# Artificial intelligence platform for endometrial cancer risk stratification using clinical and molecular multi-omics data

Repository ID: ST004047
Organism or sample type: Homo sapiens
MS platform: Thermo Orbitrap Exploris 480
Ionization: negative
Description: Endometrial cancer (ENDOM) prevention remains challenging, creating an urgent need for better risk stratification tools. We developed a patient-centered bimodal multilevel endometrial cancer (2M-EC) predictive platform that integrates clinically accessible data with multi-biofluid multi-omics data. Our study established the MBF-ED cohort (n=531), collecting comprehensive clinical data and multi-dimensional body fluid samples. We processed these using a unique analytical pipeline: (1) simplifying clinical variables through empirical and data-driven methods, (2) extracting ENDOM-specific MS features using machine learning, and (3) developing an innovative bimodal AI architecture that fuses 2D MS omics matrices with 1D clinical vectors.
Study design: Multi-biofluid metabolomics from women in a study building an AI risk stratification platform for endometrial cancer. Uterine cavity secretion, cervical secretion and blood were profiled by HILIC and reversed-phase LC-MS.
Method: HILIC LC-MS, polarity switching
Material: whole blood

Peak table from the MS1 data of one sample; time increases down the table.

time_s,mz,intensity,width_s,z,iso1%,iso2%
163,88.060,2.9e6,3,-,-,-
163,140.035,1.8e6,7,-,-,-
163,776.531,8.7e5,7,-,-,-
163,495.333,5.0e5,14,-,-,-
164,110.025,3.9e6,5,-,-,-
164,765.527,3.1e6,9,-,-,-
165,82.030,1.4e6,9,-,-,-
165,728.560,7.3e5,8,-,-,-
165,91.062,7.1e5,8,-,-,-
165,85.620,5.2e5,9,-,-,-
165,200.056,3.8e6,9,-,-,-
165,515.374,3.2e6,35,-,-,-
165,88.171,2.8e6,3,-,-,-
165,762.507,2.3e6,9,1,70,-
165,90.951,1.3e6,7,-,-,-
165,806.547,1.3e6,7,1,57,53
165,756.554,1.3e6,6,1,42,-
165,85.396,1.1e6,7,-,-,-
165,333.207,1.0e6,7,-,-,-
165,279.614,8.0e5,11,-,-,-
165,91.175,7.6e5,7,-,-,-
165,458.357,6.5e5,8,-,-,-
165,430.296,6.2e5,7,-,-,-
165,754.536,5.9e5,5,-,-,-
165,455.374,4.5e5,5,-,-,-
165,85.507,4.4e5,7,-,-,-
166,124.991,6.2e6,19,-,-,-
166,363.254,3.0e6,19,-,-,-
166,738.507,2.0e6,8,1,41,-
166,407.280,2.0e6,24,-,-,-
166,512.404,1.6e6,20,-,-,-
166,788.498,1.2e6,4,1,35,-
166,451.307,1.2e6,5,-,-,-
166,541.439,1.0e6,34,-,-,-
166,469.353,1.0e6,11,-,-,-
166,88.393,8.3e5,4,-,-,-
166,244.058,5.6e5,9,-,-,-
166,122.025,5.3e5,11,-,-,-
166,462.299,4.7e5,6,-,-,-
167,740.523,7.4e6,7,1,55,-
167,88.060,6.1e6,7,-,-,-
167,816.572,1.1e6,4,1,50,-
167,778.553,7.9e5,3,-,-,-
167,215.083,5.3e5,16,-,-,-
167,468.342,4.4e5,18,-,-,-
167,790.512,6.8e6,6,1,55,-
167,82.505,4.8e6,7,-,-,-
167,82.617,1.9e6,7,-,-,-
167,88.282,1.5e6,7,-,-,-
167,244.096,5.6e5,13,-,-,-
167,199.038,5.4e5,28,-,-,-
168,746.559,1.6e6,8,-,-,-
168,778.513,1.2e6,6,1,46,58
168,199.805,7.7e5,9,-,-,-
168,196.048,5.7e5,9,-,-,-
169,850.490,1.8e6,6,1,53,88
169,866.463,1.1e6,7,1,44,70
169,728.523,9.0e5,7,1,72,-
169,798.549,6.6e5,6,-,-,-
169,230.062,8.8e5,20,-,-,-
169,238.077,6.7e5,17,-,-,-
170,714.508,3.4e6,6,1,39,-
170,716.523,3.2e6,5,1,42,12
170,764.497,2.5e6,5,1,36,-
170,768.513,7.7e5,5,1,49,-
171,195.811,9.2e5,22,-,-,-
171,322.063,4.8e5,5,-,-,-
171,89.024,5.0e6,20,-,-,-
171,945.509,6.8e5,7,-,-,-
171,694.002,5.6e5,15,-,-,-
172,836.009,6.7e5,6,-,-,-
174,284.089,3.2e6,11,-,-,-
174,135.024,2.3e6,6,-,-,-
174,320.066,1.2e6,11,-,-,-
174,135.020,8.8e5,5,-,-,-
174,118.059,5.5e5,33,-,-,-
174,125.946,5.0e5,32,-,-,-
174,409.986,4.9e5,9,-,-,-
175,245.078,2.8e6,11,1,13,-
175,330.194,8.3e5,9,-,-,-
175,980.679,5.4e5,4,-,-,-
175,838.507,5.2e5,17,-,-,-
175,836.675,4.7e5,5,-,-,-
175,790.539,8.1e5,8,-,-,-
175,375.327,6.6e5,12,-,-,-
175,403.358,5.8e5,6,-,-,-
175,837.340,5.6e5,6,-,-,-
176,113.024,1.9e6,28,-,-,-
176,111.009,1.7e6,12,-,-,-
176,577.375,8.2e5,19,-,-,-
176,447.312,6.7e5,11,-,-,-
176,943.516,6.5e5,8,-,-,-
176,158.061,5.9e5,12,-,-,-
176,355.985,5.7e5,13,-,-,-
176,329.483,5.2e5,17,-,-,-
176,85.004,4.7e5,44,-,-,-
177,136.028,8.2e6,9,1,6,-
177,136.892,5.5e6,15,-,-,-
177,329.190,4.8e6,7,-,-,-
177,481.281,3.2e6,7,1,24,-
177,353.270,2.4e6,11,-,-,-
177,236.093,1.8e6,10,-,-,-
177,94.981,1.8e6,8,-,-,-
177,411.312,1.6e6,6,-,-,-
177,419.353,1.6e6,9,1,34,-
177,293.176,1.5e6,15,-,-,-
177,475.380,1.3e6,11,-,-,-
177,361.238,1.2e6,11,-,-,-
177,375.254,1.0e6,7,-,-,-
177,79.957,9.4e5,11,-,-,-
177,529.426,8.4e5,11,-,-,-
177,503.337,8.3e5,9,-,-,-
177,310.174,7.7e5,11,-,-,-
177,150.887,7.6e5,8,-,-,-
177,522.352,7.5e5,8,-,-,-
177,445.368,7.4e5,9,-,-,-
177,232.029,7.1e5,8,-,-,-
177,451.379,6.7e5,13,-,-,-
177,111.031,6.5e5,13,-,-,-
177,415.285,6.4e5,7,-,-,-
177,454.326,6.4e5,13,-,-,-
177,78.919,5.9e5,11,-,-,-
177,460.315,5.9e5,44,-,-,-
177,495.333,5.7e5,13,-,-,-
177,695.334,5.5e5,16,-,-,-
177,513.358,5.3e5,4,-,-,-
177,449.400,4.9e5,5,-,-,-
177,437.363,4.7e5,12,-,-,-
177,267.124,8.2e6,11,1,17,-
177,498.289,7.7e6,28,1,29,-
177,461.327,7.2e6,10,1,33,-
177,339.254,7.1e6,7,1,22,-
177,483.369,6.2e6,11,1,31,-
177,365.270,5.2e6,10,-,-,-
177,435.312,4.3e6,12,-,-,-
177,507.369,4.2e6,12,1,32,-
177,230.025,4.2e6,13,-,-,-
177,351.254,4.1e6,9,1,23,-
177,449.255,3.5e6,25,1,27,-
177,447.348,3.4e6,12,-,-,-
177,609.474,3.0e6,9,-,-,-
177,551.395,2.4e6,11,1,40,-
177,482.357,2.1e6,11,-,-,-
177,337.238,2.0e6,11,1,23,-
177,122.976,1.9e6,11,-,-,-
177,349.238,1.9e6,11,1,19,-
177,449.328,1.9e6,11,1,35,-
177,405.301,1.9e6,10,1,34,-
177,611.489,1.8e6,12,-,-,-
177,440.346,1.8e6,11,-,-,-
177,477.323,1.7e6,9,-,-,-
177,192.990,1.5e6,7,-,-,-
177,531.369,1.4e6,12,-,-,-
177,503.411,1.4e6,11,-,-,-
177,510.253,1.4e6,9,1,40,-
177,345.280,1.3e6,9,-,-,-
177,521.348,1.2e6,9,-,-,-
177,417.338,1.2e6,11,-,-,-
177,393.302,1.1e6,11,-,-,-
177,469.390,1.1e6,9,-,-,-
177,451.307,1.1e6,9,-,-,-
177,236.079,9.8e5,8,-,-,-
177,224.062,9.5e5,12,-,-,-
177,403.286,9.4e5,9,-,-,-
177,295.228,8.2e5,14,-,-,-
177,687.544,7.8e5,8,-,-,-
177,525.379,6.5e5,5,-,-,-
177,243.028,6.5e5,11,-,-,-
177,529.353,5.7e5,7,-,-,-
177,434.299,5.3e5,11,-,-,-
177,186.056,5.3e5,7,-,-,-
177,426.331,4.4e5,3,-,-,-
178,509.385,5.9e6,13,1,40,-
178,505.354,2.7e6,11,-,-,-
178,685.529,2.1e6,9,1,46,-
178,405.265,1.9e6,9,1,22,-
178,446.336,1.8e6,11,-,-,-
178,735.521,1.7e6,8,1,50,33
178,559.473,1.6e6,11,-,-,-
178,613.505,1.3e6,9,-,-,-
178,224.023,8.4e5,10,-,-,-
178,137.892,7.7e5,11,-,-,-
178,569.476,7.7e5,10,-,-,-
178,252.945,7.5e5,8,-,-,-
178,286.925,7.2e5,8,-,-,-
178,497.385,6.5e5,8,-,-,-
178,579.427,6.1e5,11,-,-,-
178,606.446,5.5e5,7,-,-,-
178,165.067,5.5e5,24,-,-,-
178,250.095,5.3e5,7,-,-,-
178,832.526,5.2e5,8,-,-,-
178,283.109,5.1e5,9,-,-,-
178,547.364,4.5e5,13,-,-,-
179,215.014,6.6e6,13,1,8,-
179,533.385,4.6e6,13,1,36,-
179,435.134,4.3e6,8,1,25,35
179,223.134,2.4e6,11,1,16,-
179,110.899,2.4e6,13,-,-,-
179,379.286,1.4e6,12,-,-,-
179,236.105,1.3e6,13,-,-,-
